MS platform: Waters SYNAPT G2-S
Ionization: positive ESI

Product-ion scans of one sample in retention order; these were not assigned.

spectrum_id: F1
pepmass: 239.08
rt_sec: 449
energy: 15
MZ: [197.90, 152.49, 135.91, 141.96, 151.90, 168.07, 197.06, 169.90]
rel_int: [100, 67, 44, 36, 30, 30, 30, 25]

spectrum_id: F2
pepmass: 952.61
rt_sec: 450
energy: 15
MZ: [941.17, 952.46, 913.98, 863.49, 862.26, 803.56, 864.52, 894.11, 905.50, 931.36, 891.23, 838.03, 952.40, 924.31, 825.40, 841.22, 948.65, 835.25, 847.74, 906.65, 890.93, 931.33]
rel_int: [100, 91, 72, 65, 64, 60, 59, 55, 53, 51, 51, 48, 45, 44, 41, 41, 41, 41, 40, 39, 39, 37]

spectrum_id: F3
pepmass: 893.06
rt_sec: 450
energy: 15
MZ: [865.83, 888.05, 884.87, 892.70, 889.36, 891.10, 878.96, 893.12, 870.82, 888.43, 893.37, 879.57, 865.85, 866.91, 877.02, 882.36, 717.39, 892.80, 892.74, 892.86, 104.05, 892.99]
rel_int: [100, 80, 79, 78, 76, 75, 62, 56, 54, 54, 52, 52, 51, 47, 46, 46, 44, 43, 43, 42, 38, 38]

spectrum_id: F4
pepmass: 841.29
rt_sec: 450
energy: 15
MZ: [824.39, 129.10, 841.46, 834.68, 796.63, 839.16, 833.82, 837.81, 832.12, 817.84, 84.08, 703.47, 820.48, 805.09, 717.40, 841.13, 761.55, 574.84, 699.02, 796.84, 819.43, 841.29]
rel_int: [100, 94, 83, 81, 80, 74, 73, 73, 68, 68, 63, 63, 59, 58, 57, 56, 54, 53, 50, 49, 49, 49]

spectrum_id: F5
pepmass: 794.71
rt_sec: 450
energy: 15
MZ: [129.10, 717.39, 777.23, 791.19, 717.90, 773.93, 779.47, 677.58, 786.81, 666.97, 791.59, 120.08, 550.31, 766.50, 784.17, 726.78, 756.25, 794.82, 792.32, 659.34, 733.27, 725.24]
rel_int: [100, 90, 85, 79, 68, 66, 65, 62, 60, 59, 56, 55, 52, 51, 48, 46, 46, 45, 45, 43, 43, 41]

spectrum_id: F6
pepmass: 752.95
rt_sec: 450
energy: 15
MZ: [659.19, 743.51, 497.11, 574.83, 110.07, 717.40, 672.36, 718.41, 717.90, 129.10, 693.35, 623.45, 722.69, 746.76, 652.71, 217.12, 697.23, 72.08, 729.11, 136.07, 121.08, 559.42]
rel_int: [100, 76, 71, 63, 63, 61, 57, 55, 53, 44, 43, 42, 41, 40, 40, 39, 39, 37, 37, 34, 33, 32]

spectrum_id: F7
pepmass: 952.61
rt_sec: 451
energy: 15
MZ: [952.89, 947.26, 928.20, 824.46, 949.84, 129.10, 925.51, 934.46, 952.47, 915.02, 939.51, 952.73, 574.83, 952.33, 942.55, 928.13, 739.53, 939.91, 949.71, 928.46, 942.72, 937.05]
rel_int: [100, 90, 86, 82, 79, 76, 74, 72, 71, 70, 66, 65, 64, 64, 63, 61, 57, 57, 54, 52, 51, 48]

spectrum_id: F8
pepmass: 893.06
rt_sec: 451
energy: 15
MZ: [892.99, 893.05, 892.86, 892.95, 893.14, 885.62, 886.70, 891.54, 893.43, 878.46, 717.40, 882.11, 879.83, 866.97, 881.23, 892.93, 878.35, 862.26, 575.33, 824.96, 863.69, 84.08]
rel_int: [100, 62, 56, 54, 53, 40, 38, 34, 30, 26, 25, 24, 23, 22, 21, 21, 21, 20, 18, 18, 18, 18]

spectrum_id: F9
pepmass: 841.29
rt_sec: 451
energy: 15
MZ: [822.14, 838.77, 839.04, 717.90, 813.95, 129.10, 839.71, 839.42, 120.08, 86.09, 839.02, 841.25, 841.58, 830.34, 841.52, 830.28, 773.96, 839.19, 837.08, 823.60, 84.08, 767.44]
rel_int: [100, 69, 65, 62, 59, 58, 56, 53, 53, 52, 52, 51, 49, 47, 47, 46, 44, 42, 38, 38, 38, 37]

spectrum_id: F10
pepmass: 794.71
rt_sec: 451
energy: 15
MZ: [86.09, 780.38, 717.90, 792.82, 792.60, 717.40, 766.13, 751.53, 790.39, 790.00, 795.01, 781.66, 785.99, 783.81, 656.98, 84.04, 702.44, 762.43, 553.04, 129.10, 764.37, 794.87]
rel_int: [100, 82, 79, 70, 63, 63, 62, 62, 60, 60, 53, 52, 51, 44, 44, 42, 40, 40, 39, 39, 38, 36]

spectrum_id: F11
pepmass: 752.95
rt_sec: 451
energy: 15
MZ: [129.10, 120.08, 649.31, 84.08, 717.40, 748.68, 684.67, 702.00, 743.05, 725.45, 500.02, 660.86, 174.05, 136.07, 167.07, 628.01, 650.98, 731.75, 539.86, 665.69, 130.06, 490.04]
rel_int: [100, 87, 74, 70, 65, 64, 51, 49, 44, 42, 39, 39, 37, 36, 35, 35, 31, 30, 30, 29, 29, 29]

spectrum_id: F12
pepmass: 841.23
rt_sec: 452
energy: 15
MZ: [841.23, 839.47, 838.99, 814.94, 833.05, 832.40, 824.96, 574.84, 717.40, 841.40, 129.10, 831.34, 819.79, 841.59, 831.23, 593.99, 837.27, 120.08, 84.08, 839.62, 834.42, 830.34]
rel_int: [100, 91, 76, 74, 70, 61, 60, 60, 60, 56, 55, 52, 47, 46, 44, 44, 44, 44, 42, 40, 40, 39]
